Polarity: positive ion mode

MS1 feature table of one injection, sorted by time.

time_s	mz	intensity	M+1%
726	143.967	2.9e1	-
726	480.310	1.9e1	-
726	201.012	1.2e1	-
727	572.452	2.8e1	-
727	412.220	1.0e1	-
728	110.022	3.2e1	-
728	393.331	3.0e1	-
728	438.389	2.1e1	-
728	512.426	1.4e1	-
728	165.993	1.1e1	-
728	101.514	9.1e0	-
728	305.285	2.0e1	-
728	572.440	1.9e1	-
728	516.389	8.1e0	-
729	158.967	3.1e1	-
729	411.360	2.2e1	-
729	145.964	1.5e1	-
730	128.959	1.7e1	-
730	349.302	4.2e1	-
730	488.358	1.4e1	-
730	201.018	1.2e1	-
731	423.343	4.5e1	-
731	291.264	3.4e1	-
731	428.340	8.1e0	-
731	425.357	1.5e1	27
732	518.316	9.1e0	-
732	356.307	8.1e0	-
732	433.249	3.6e1	-
732	393.336	2.4e1	-
732	434.260	9.1e0	-
733	498.375	4.9e1	-
733	459.341	3.0e1	-
733	327.261	2.5e1	-
734	349.305	4.5e1	-
734	597.311	1.9e1	-
734	101.079	1.1e1	-
735	243.891	1.8e1	-
735	580.299	1.6e1	-
735	141.988	2.6e1	-
736	455.299	4.8e1	-
736	158.966	2.8e1	-
737	579.299	4.4e1	-
737	186.971	2.1e1	-
737	459.331	1.7e1	-
737	141.001	3.0e1	-
737	394.357	2.0e1	-
737	305.283	1.9e1	-
738	597.289	1.2e1	-
738	184.991	3.8e1	-
738	101.074	1.0e1	-
739	143.965	3.1e1	-
739	600.484	1.5e1	-
739	156.991	1.2e1	-
739	313.922	1.0e1	-
741	480.327	4.1e1	-
741	112.521	2.6e1	-
741	115.971	2.5e1	-
742	480.317	4.9e1	-
742	101.074	1.3e1	-
742	128.956	2.0e1	-
742	327.267	1.4e1	-
742	102.101	1.1e1	-
743	245.883	1.3e1	-
743	110.022	3.4e1	-
744	289.652	1.2e1	-
745	524.352	2.9e1	-
745	113.019	2.2e1	-
746	243.894	1.4e1	-
746	130.971	1.2e1	-
746	495.401	1.2e1	-
746	335.263	3.3e1	-
747	102.094	1.3e1	-
747	355.286	8.1e0	-
748	137.970	1.1e1	-
749	115.968	2.5e1	-
749	128.961	2.1e1	-
749	145.959	1.8e1	-
749	313.912	9.1e0	-
749	600.472	1.9e1	-
749	155.011	1.1e1	-
750	149.030	2.7e1	-
750	243.890	1.5e1	-
750	182.978	4.5e1	-
750	143.968	3.9e1	-
751	335.270	3.1e1	-
751	165.991	1.7e1	-
752	186.985	3.0e1	-
752	201.014	1.2e1	-
752	241.891	2.3e1	-
752	100.016	1.6e1	-
752	117.965	1.1e1	-
753	556.459	2.7e1	-
753	137.974	1.6e1	-
753	139.994	5.4e1	-
754	182.973	3.9e1	-
754	113.019	2.4e1	-
754	223.995	2.0e1	-
754	144.993	1.2e1	-
754	196.002	8.1e0	-
755	184.995	3.9e1	-
755	301.152	1.1e1	-
755	284.924	8.1e0	-
756	512.430	4.8e1	-
756	241.894	2.7e1	-
756	112.967	1.0e1	-
756	243.894	2.7e1	-
756	496.435	1.4e1	-
756	178.993	9.1e0	-
757	429.337	4.6e1	-
757	407.349	2.3e1	-
758	468.399	4.8e1	-
758	438.383	1.1e1	-
759	473.351	5.9e1	27
759	143.969	3.8e1	-
759	451.374	2.5e1	-
759	113.023	2.0e1	-
760	491.291	2.3e1	-
760	567.212	9.1e0	-
761	101.511	1.2e1	-
761	182.967	3.1e1	-
761	563.217	1.9e1	-
761	394.360	8.1e0	-
762	565.223	3.1e1	-
762	110.022	2.8e1	-
762	165.994	2.0e1	-
762	185.993	8.1e0	-
762	112.521	3.0e1	-
762	137.972	1.2e1	-
763	139.992	5.9e1	-
763	517.387	2.4e1	-
763	424.372	2.4e1	-
763	125.967	9.1e0	-
763	102.510	9.1e0	-
764	509.303	5.9e1	-
764	111.981	8.5e0	-
764	604.223	8.1e0	-
764	469.399	1.7e1	-
764	117.967	1.1e1	-
764	492.281	1.0e1	-
765	531.278	2.1e1	-
765	561.404	1.0e1	-
765	101.507	1.2e1	-
766	201.008	1.1e1	-
766	407.357	2.9e1	-
766	517.378	1.9e1	-
766	145.964	1.7e1	-
766	522.361	9.1e0	-
767	111.524	4.5e1	-
767	140.999	2.6e1	-
767	394.366	1.3e1	-
767	149.024	1.0e1	-
768	363.327	2.6e1	-
768	128.962	1.2e1	-
768	491.289	2.7e1	-
768	142.993	2.0e1	-
769	241.896	2.5e1	-
769	567.226	9.1e0	-
770	110.024	3.6e1	-
770	452.403	1.7e1	-
770	482.406	1.3e1	-
770	363.320	3.2e1	-
770	394.361	1.8e1	-
771	182.972	4.4e1	-
771	102.129	1.1e1	-
772	385.304	4.6e1	-
772	158.969	2.2e1	-
772	473.274	1.8e1	-
772	469.408	1.0e1	-
772	510.301	1.7e1	-
772	156.989	9.1e0	-
773	115.972	2.5e1	-
773	184.990	5.1e1	-
773	562.222	1.1e1	-
773	137.968	1.1e1	-
774	113.021	2.3e1	-
774	117.967	1.7e1	-
774	201.010	1.1e1	-
774	126.970	8.1e0	-
775	113.971	3.5e1	-
775	335.275	2.3e1	-
775	140.962	1.3e1	-
775	125.967	1.2e1	-
776	334.315	1.5e1	-
777	614.501	1.0e1	-
777	141.001	2.7e1	-
777	158.973	2.1e1	-
778	408.377	2.3e1	-
778	563.205	1.1e1	-
778	143.966	5.2e1	-
778	243.895	2.5e1	-
779	509.299	4.2e1	-
779	531.293	1.8e1	-
779	451.378	8.1e0	-
779	575.414	1.3e1	-
779	156.992	1.2e1	-
780	614.491	1.9e1	-
780	110.021	2.9e1	-
780	112.525	2.4e1	-
781	263.244	2.5e1	-
781	385.303	3.8e1	-
781	145.963	1.8e1	-
781	101.511	1.0e1	-
781	591.115	9.1e0	-
782	113.970	2.5e1	-
782	182.976	4.2e1	-
782	418.260	2.0e1	-
782	364.356	1.4e1	-
782	138.984	1.2e1	-
782	144.993	8.1e0	-
783	112.520	2.7e1	-
784	143.965	4.6e1	-
784	493.166	2.1e1	-
784	269.187	1.0e1	-
786	458.248	1.1e1	-
786	102.132	9.1e0	-
786	491.178	3.4e1	-
786	112.522	3.1e1	-
786	243.891	2.8e1	-
786	165.993	1.9e1	-
786	145.964	1.8e1	-
786	137.969	1.0e1	-
787	100.016	2.1e1	-
787	335.273	1.3e1	-
788	186.989	2.7e1	-
788	526.442	2.4e1	-
788	493.182	1.6e1	-
788	102.098	1.2e1	-
788	591.107	1.1e1	-
789	435.265	4.8e1	-
789	149.027	9.1e0	-
789	141.004	2.9e1	-
789	113.020	2.6e1	-
790	531.412	3.0e1	-
790	110.024	2.0e1	-
790	101.073	1.8e1	-
790	473.260	1.7e1	-
790	685.136	1.0e1	-
791	541.205	2.9e1	-
791	117.964	1.4e1	-
791	442.361	1.1e1	-
791	575.415	1.1e1	-
792	184.994	5.3e1	-
792	457.248	2.1e1	-
792	153.959	9.1e0	-
792	102.091	8.1e0	-
793	536.199	3.6e1	-
793	526.445	3.0e1	-
793	271.101	2.7e1	-
793	973.460	1.8e1	-
793	125.970	1.1e1	-
793	919.529	9.1e0	-
793	448.261	4.8e1	-
793	304.981	2.5e1	-
793	542.200	2.1e1	-
793	987.512	1.2e1	-
793	488.174	1.0e1	-
794	141.968	4.8e1	-
794	491.296	3.1e1	-
794	269.100	1.5e1	-
794	537.201	4.4e1	-
794	113.972	1.9e1	-
794	538.195	1.9e1	-
794	685.122	1.5e1	-
794	562.295	1.1e1	-
794	521.247	1.0e1	-
794	408.376	8.6e0	-
795	578.204	3.4e1	-
795	543.203	1.3e1	-
795	967.543	1.3e1	-
795	491.186	2.9e1	-
795	591.103	1.2e1	-
796	1021.463	2.6e1	-
796	711.208	2.2e1	-
796	241.896	1.8e1	-
796	541.192	4.9e1	-
796	418.254	2.4e1	-
796	300.991	2.3e1	-
796	509.293	2.1e1	-
797	491.286	3.4e1	-
797	154.968	1.5e1	-
797	338.284	3.8e1	-
797	223.993	2.2e1	-
798	1023.474	1.7e1	-
798	245.886	9.1e0	-
798	991.560	1.0e1	-
799	304.980	2.8e1	-
799	263.243	2.5e1	-
799	591.118	9.1e0	-
799	641.115	9.0e0	-
799	966.566	4.6e1	-
799	271.103	3.7e1	-
799	138.983	1.1e1	-
799	271.598	9.1e0	-
800	509.303	3.6e1	-
800	711.222	2.0e1	-
800	512.228	1.8e1	40
800	1023.444	1.3e1	77
800	112.525	2.1e1	-
800	682.139	8.1e0	-
801	541.200	5.0e1	-
801	482.416	2.3e1	-
801	270.601	2.0e1	-
801	973.431	1.6e1	-
801	1019.468	1.2e1	50
801	918.546	2.3e1	-
801	166.000	1.7e1	-
801	154.973	1.6e1	-
801	543.186	1.6e1	-
801	117.964	1.1e1	-
802	338.292	4.1e1	-
802	141.961	2.9e1	-
802	102.096	1.0e1	-
802	300.990	2.8e1	-
803	302.990	5.5e1	-
803	139.991	5.4e1	-
803	113.968	2.4e1	-
803	110.022	2.4e1	-
803	542.199	1.7e1	-
803	184.991	4.9e1	-
803	578.207	4.6e1	-
803	536.194	3.5e1	-
803	223.997	2.5e1	-
804	540.202	4.4e1	-
804	491.279	3.0e1	-
804	537.195	4.8e1	-
804	142.994	2.0e1	-
804	101.077	1.8e1	-
805	509.305	2.2e1	-
805	113.020	3.1e1	-
805	435.263	3.0e1	-
806	917.538	3.1e1	-
806	112.524	2.9e1	-
806	125.972	1.1e1	-
806	643.131	1.0e1	-
807	973.458	1.2e1	-
807	711.215	2.0e1	-
807	101.016	9.1e0	-
808	336.332	2.2e1	-
808	418.256	1.7e1	-
808	531.394	1.4e1	-
808	156.994	1.1e1	-
808	137.965	9.1e0	-
809	184.994	5.3e1	-
809	112.521	3.0e1	-
809	641.142	1.7e1	-
809	1021.472	1.7e1	59
810	491.291	2.3e1	-
810	100.017	1.7e1	-
810	457.246	1.3e1	-
810	580.210	1.6e1	-
811	448.258	4.4e1	33
811	141.000	3.6e1	-
812	639.131	2.0e1	-
812	473.275	1.9e1	-
812	143.966	5.6e1	-
813	417.247	5.2e1	-
813	537.195	3.0e1	-
813	102.094	9.8e0	-
813	245.885	1.3e1	-
813	579.214	1.3e1	-
814	304.984	2.7e1	-
814	541.195	5.1e1	-
814	491.282	3.1e1	-
814	580.227	1.6e1	-
815	578.203	2.4e1	-
815	511.231	2.0e1	-
815	491.174	1.6e1	-
815	101.511	1.1e1	-
815	448.270	5.3e1	-
816	101.072	1.8e1	-
816	457.241	1.4e1	-
816	484.288	3.3e1	-
816	102.131	1.0e1	-
816	101.018	9.3e0	-
817	540.209	3.5e1	-
817	966.546	3.1e1	-
817	300.985	1.8e1	-
818	158.965	1.2e1	-
818	149.033	1.1e1	-
818	292.120	8.7e0	-
818	271.105	3.0e1	-
818	578.195	2.7e1	-
819	417.254	4.7e1	-
819	165.998	1.6e1	-
819	271.101	3.0e1	-
819	536.198	1.8e1	-
819	313.275	1.8e1	-
820	422.387	1.2e1	-
820	245.893	1.1e1	-
820	506.267	2.0e1	-
820	511.239	1.8e1	-
820	534.292	1.1e1	-
820	125.969	1.0e1	-
821	223.999	3.0e1	-
821	540.195	2.5e1	-
821	746.583	9.6e0	-
822	336.333	5.6e1	-
822	138.979	1.3e1	-
822	443.343	2.6e1	-
822	149.027	1.0e1	-
